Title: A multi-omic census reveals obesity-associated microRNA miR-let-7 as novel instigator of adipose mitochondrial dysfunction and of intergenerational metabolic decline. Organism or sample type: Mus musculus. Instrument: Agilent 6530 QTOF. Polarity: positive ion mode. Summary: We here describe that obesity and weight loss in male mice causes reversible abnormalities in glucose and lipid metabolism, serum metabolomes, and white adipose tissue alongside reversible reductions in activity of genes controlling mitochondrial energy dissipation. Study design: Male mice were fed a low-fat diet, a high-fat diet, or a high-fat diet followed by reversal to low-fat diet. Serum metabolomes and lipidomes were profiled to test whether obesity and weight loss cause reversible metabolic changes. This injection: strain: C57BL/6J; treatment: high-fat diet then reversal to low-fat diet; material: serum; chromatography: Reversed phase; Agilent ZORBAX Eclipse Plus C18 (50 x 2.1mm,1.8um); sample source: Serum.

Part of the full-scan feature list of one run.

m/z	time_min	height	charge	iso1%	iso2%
178.973	1.82	1.4e3	-	-	-
428.083	1.82	9.7e2	-	-	-
55.019	1.82	9.1e2	-	-	-
393.108	1.82	9.0e2	-	-	-
221.995	1.82	8.5e2	-	-	-
406.108	1.82	8.0e2	-	-	-
456.111	1.82	7.7e2	-	-	-
415.091	1.82	7.6e2	-	-	-
421.065	1.82	6.8e2	-	-	-
141.016	1.83	3.3e3	-	-	-
288.076	1.83	2.9e3	1	17	-
174.124	1.83	2.5e3	-	-	-
392.113	1.83	2.2e3	-	-	-
259.031	1.83	2.0e3	-	-	-
303.010	1.83	1.9e3	-	-	-
353.092	1.83	1.5e3	-	-	-
414.095	1.83	1.3e3	-	-	-
405.181	1.83	9.7e2	-	-	-
419.315	1.83	8.6e2	-	-	-
324.996	1.83	8.3e2	-	-	-
243.982	1.83	8.1e2	-	-	-
142.948	1.83	7.3e2	-	-	-
523.208	1.83	6.9e2	-	-	-
379.046	1.83	3.6e3	1	12	-
322.108	1.83	3.0e3	-	-	-
119.036	1.83	1.7e3	-	-	-
296.993	1.83	1.6e3	-	-	-
182.029	1.83	1.4e3	-	-	-
353.020	1.83	1.4e3	-	-	-
324.990	1.83	1.0e3	-	-	-
212.983	1.83	9.9e2	-	-	-
337.044	1.83	9.5e2	-	-	-
186.079	1.83	7.3e2	-	-	-
263.024	1.83	7.1e2	-	-	-
407.998	1.84	1.2e3	-	-	-
441.079	1.84	1.2e3	-	-	-
211.983	1.84	1.1e3	-	-	-
302.044	1.84	1.0e3	-	-	-
99.508	1.84	6.8e2	-	-	-
255.003	1.84	2.8e3	-	-	-
289.972	1.84	2.8e3	-	-	-
312.962	1.84	1.1e3	-	-	-
215.983	1.84	1.1e3	-	-	-
230.156	1.84	9.0e2	-	-	-
113.964	1.85	2.1e3	-	-	-
156.982	1.85	1.5e3	-	-	-
144.066	1.85	1.3e3	-	-	-
161.003	1.85	1.1e3	-	-	-
156.044	1.85	8.3e2	-	-	-
401.027	1.85	6.9e2	-	-	-
230.024	1.86	2.7e3	-	-	-
198.007	1.86	2.3e3	-	-	-
188.998	1.86	1.9e3	-	-	-
90.505	1.86	1.4e3	-	-	-
170.090	1.86	1.2e3	-	-	-
230.985	1.86	8.9e2	-	-	-
172.956	1.86	3.0e3	-	-	-
186.075	1.86	8.2e2	-	-	-
456.238	1.86	7.0e2	-	-	-
245.162	1.87	4.2e3	-	-	-
262.035	1.87	1.2e3	-	-	-
140.961	1.87	6.7e2	-	-	-
147.077	1.88	3.2e3	-	-	-
169.056	1.88	2.0e3	-	-	-
348.143	1.88	1.3e3	-	-	-
159.021	1.88	7.8e2	-	-	-
361.136	1.88	2.7e3	1	31	-
169.059	1.88	1.8e3	-	-	-
130.008	1.88	1.5e3	-	-	-
262.127	1.88	1.3e3	-	-	-
959.962	1.88	9.2e2	-	-	-
195.995	1.88	8.9e2	-	-	-
238.980	1.88	8.6e2	-	-	-
142.953	1.88	8.5e2	-	-	-
263.076	1.89	1.4e3	-	-	-
174.957	1.89	9.3e2	-	-	-
110.009	1.89	9.2e2	-	-	-
288.202	1.89	6.8e2	-	-	-
154.048	1.89	3.2e3	-	-	-
316.137	1.89	2.5e3	-	-	-
90.055	1.89	2.1e3	-	-	-
158.963	1.89	2.0e3	-	-	-
179.989	1.89	1.2e3	-	-	-
223.989	1.89	7.2e2	-	-	-
275.994	1.90	8.4e2	-	-	-
135.002	1.90	8.0e2	-	-	-
156.072	1.90	7.0e2	-	-	-
151.034	1.90	6.9e2	-	-	-
368.022	1.90	6.9e2	-	-	-
224.128	1.91	1.1e3	-	-	-
210.112	1.91	1.0e3	-	-	-
186.078	1.91	9.1e2	-	-	-
245.001	1.91	8.9e2	-	-	-
269.031	1.91	1.2e3	-	-	-
43.019	1.91	1.1e3	-	-	-
185.038	1.91	1.1e3	-	-	-
69.034	1.91	1.1e3	-	-	-
61.037	1.91	9.8e2	-	-	-
307.085	1.91	9.5e2	-	-	-
241.024	1.92	3.1e3	-	-	-
